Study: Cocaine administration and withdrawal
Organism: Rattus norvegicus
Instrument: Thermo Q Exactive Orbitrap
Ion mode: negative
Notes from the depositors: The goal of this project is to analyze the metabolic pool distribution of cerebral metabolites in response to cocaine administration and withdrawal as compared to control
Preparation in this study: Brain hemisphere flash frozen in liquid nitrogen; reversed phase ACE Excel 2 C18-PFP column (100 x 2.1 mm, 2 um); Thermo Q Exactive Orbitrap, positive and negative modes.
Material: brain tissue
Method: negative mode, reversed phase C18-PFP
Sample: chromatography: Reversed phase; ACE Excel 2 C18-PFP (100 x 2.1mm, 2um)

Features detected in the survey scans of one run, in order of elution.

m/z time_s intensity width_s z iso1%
580.3 115 6.1e3 4 1 58
242.1 115 5.8e3 2 - -
619.2 115 5.5e3 3 - -
457.2 115 5.2e3 3 - -
491.2 115 5.1e3 5 - -
318.2 115 5.0e3 3 - -
715.3 116 2.8e4 3 1 40
245.1 116 2.1e4 3 - -
345.0 116 2.0e4 2 - -
187.2 116 1.9e4 3 - -
240.1 116 1.6e4 2 - -
540.4 116 1.3e4 3 - -
367.4 116 1.3e4 2 - -
154.1 116 1.2e4 2 - -
170.2 116 9.9e3 3 - -
346.1 116 9.0e3 2 1 33
413.2 116 9.0e3 3 - -
541.3 116 8.7e3 2 - -
714.3 116 8.6e3 2 - -
344.1 116 8.3e3 3 - -
560.2 116 8.1e3 2 1 41
542.2 116 7.4e3 7 - -
476.2 116 6.8e3 4 1 44
646.9 116 6.7e3 2 1 51
192.1 116 6.5e3 3 - -
383.2 116 6.5e3 3 - -
360.2 116 6.3e3 5 - -
234.1 116 6.2e3 2 - -
649.1 116 5.8e3 3 - -
467.2 116 5.3e3 4 - -
465.3 116 5.1e3 5 - -
210.1 116 1.3e4 2 1 17
314.2 116 1.2e4 3 - -
557.3 116 7.5e3 5 1 54
415.3 116 7.5e3 2 - -
235.1 116 6.8e3 3 - -
919.2 116 6.6e3 3 - -
572.2 116 6.0e3 2 - -
228.1 116 5.5e3 3 - -
256.2 116 5.2e3 4 - -
298.2 116 5.0e3 3 - -
917.1 116 5.0e3 4 1 81
375.1 117 1.2e4 2 - -
326.2 117 7.9e3 2 1 34
699.3 117 6.8e3 3 - -
259.2 117 5.9e3 4 - -
707.2 117 5.5e3 3 - -
322.1 117 2.9e4 2 - -
293.2 117 2.7e4 2 - -
368.2 117 2.7e4 2 - -
563.2 117 1.8e4 2 1 52
308.2 117 1.1e4 3 1 22
556.2 117 9.4e3 4 - -
524.3 117 7.5e3 5 - -
722.7 117 7.2e3 4 - -
337.1 117 6.9e3 3 - -
473.2 117 6.5e3 5 - -
989.0 117 6.2e3 2 - -
167.1 117 5.8e3 4 - -
486.2 117 5.0e3 4 - -
743.3 118 2.9e4 2 - -
147.0 118 2.2e4 2 - -
351.2 118 1.8e4 2 - -
335.2 118 1.4e4 2 - -
675.3 118 1.3e4 2 1 43
536.1 118 1.1e4 2 1 40
205.1 118 1.0e4 2 - -
272.2 118 8.8e3 2 - -
532.3 118 8.5e3 4 - -
803.1 118 8.3e3 3 - -
349.3 118 8.1e3 4 - -
803.9 118 8.1e3 4 - -
682.3 118 7.9e3 2 - -
246.2 118 7.4e3 2 - -
605.3 118 6.9e3 4 - -
669.5 118 6.0e3 2 - -
519.3 118 6.0e3 1 - -
703.2 118 6.0e3 3 - -
711.0 118 5.8e3 7 1 69
355.2 118 5.3e3 4 - -
418.2 118 5.2e3 3 - -
263.1 118 5.2e3 4 - -
160.0 118 5.0e3 2 - -
389.1 118 5.0e3 4 - -
861.9 118 1.5e4 2 - -
402.0 118 8.3e3 1 - -
587.2 118 7.5e3 2 1 44
357.3 118 7.3e3 3 - -
279.2 118 7.2e3 2 - -
264.1 118 6.6e3 3 - -
704.1 118 5.6e3 2 - -
388.2 118 5.5e3 4 - -
870.0 118 5.3e3 6 1 49
742.3 118 5.2e3 7 - -
909.0 118 5.1e3 7 - -
896.1 118 5.0e3 5 1 59
606.2 118 9.6e3 2 1 54
219.1 118 8.2e3 2 - -
406.2 118 5.9e3 3 - -
899.9 118 5.0e3 7 - -
222.0 119 2.7e4 2 1 24
431.2 119 1.3e4 2 1 32
178.1 119 1.1e4 1 - -
653.0 119 6.6e3 3 - -
285.1 119 6.3e3 4 - -
834.0 119 5.7e3 5 - -
134.0 119 3.5e4 1 - -
533.0 119 1.4e4 2 1 34
823.2 119 1.4e4 2 1 41
430.2 119 1.2e4 2 - -
574.8 119 9.4e3 3 - -
489.1 119 9.3e3 2 1 40
295.2 119 6.8e3 4 - -
453.2 119 6.6e3 2 - -
361.2 119 5.8e3 2 - -
488.3 120 8.0e3 3 - -
300.1 120 7.0e3 3 - -
278.2 120 6.6e3 2 - -
775.3 120 5.6e3 9 - -
921.1 120 5.3e3 5 - -
283.2 120 5.7e3 4 - -
651.4 120 5.4e3 3 - -
680.3 121 1.8e4 4 1 40
410.2 121 1.0e4 2 - -
477.2 121 6.7e3 1 - -
186.1 121 6.4e3 3 - -
194.1 121 1.9e4 2 1 12
725.2 121 9.0e3 2 1 47
251.2 122 2.1e4 2 1 14
592.1 122 1.5e4 2 1 39
590.3 122 1.3e4 2 1 53
199.0 122 1.0e4 2 - -
331.1 122 5.5e3 2 1 25
178.1 123 1.7e4 2 - -
810.3 123 2.4e4 2 1 38
215.1 123 1.1e4 2 - -
311.1 123 8.3e3 1 - -
438.1 123 7.8e3 3 1 47
877.3 123 7.1e3 2 - -
312.2 123 6.8e3 2 - -
383.1 123 6.4e3 2 - -
411.1 124 1.8e4 3 - -
406.2 124 6.5e3 2 1 22
425.3 124 6.2e3 2 - -
728.4 124 1.3e4 5 1 26
430.2 124 1.2e4 3 - -
810.0 124 8.6e3 4 - -
179.1 124 7.2e3 3 - -
494.0 124 6.8e3 2 - -
930.1 124 5.9e3 3 1 62
116.0 124 5.8e3 2 - -
777.1 125 3.2e4 2 1 45
754.1 125 3.1e4 2 1 38
540.3 125 1.4e4 2 1 44
776.2 125 9.2e3 2 - -
616.2 125 9.0e3 3 - -
429.3 125 8.1e3 3 - -
693.0 125 6.4e3 2 - -
135.0 125 6.0e3 3 - -
485.5 125 6.0e3 5 - -
182.1 125 2.1e4 2 - -
138.1 125 7.7e3 2 - -
257.2 125 6.8e3 3 - -
549.2 125 2.2e4 2 1 31
766.1 125 1.8e4 1 - -
680.3 125 1.6e4 2 1 38
315.2 125 1.4e4 2 1 21
455.3 125 7.6e3 2 - -
571.2 125 5.4e3 3 1 42
395.2 126 1.7e4 2 - -
267.2 126 1.5e4 3 - -
129.0 126 9.9e3 2 - -
420.3 126 9.6e3 2 1 30
434.2 126 9.2e3 2 - -
221.1 126 1.2e4 2 - -
201.2 126 8.4e3 2 - -
446.3 126 7.4e3 2 1 42
220.2 126 6.2e3 2 - -
363.2 127 2.1e4 2 1 30
514.4 127 1.7e4 3 - -
424.1 127 8.4e3 2 - -
773.0 127 6.7e3 3 1 47
864.0 127 2.9e4 2 1 72
236.1 127 2.5e4 2 1 15
537.2 127 2.1e4 2 1 55
164.1 127 1.5e4 3 - -
399.2 127 1.3e4 2 1 30
675.2 127 1.3e4 3 1 54
725.9 127 1.2e4 3 1 59
728.0 127 1.0e4 2 - -
678.2 127 8.9e3 2 - -
376.2 127 5.8e3 3 - -
886.1 127 5.5e3 2 1 58
212.0 128 2.4e4 2 - -
260.2 128 1.8e4 2 1 22
677.2 128 1.1e4 3 - -
348.1 128 7.6e3 4 - -
888.2 128 5.9e3 4 1 40
147.1 128 5.3e3 2 - -
576.2 128 2.9e4 2 1 33
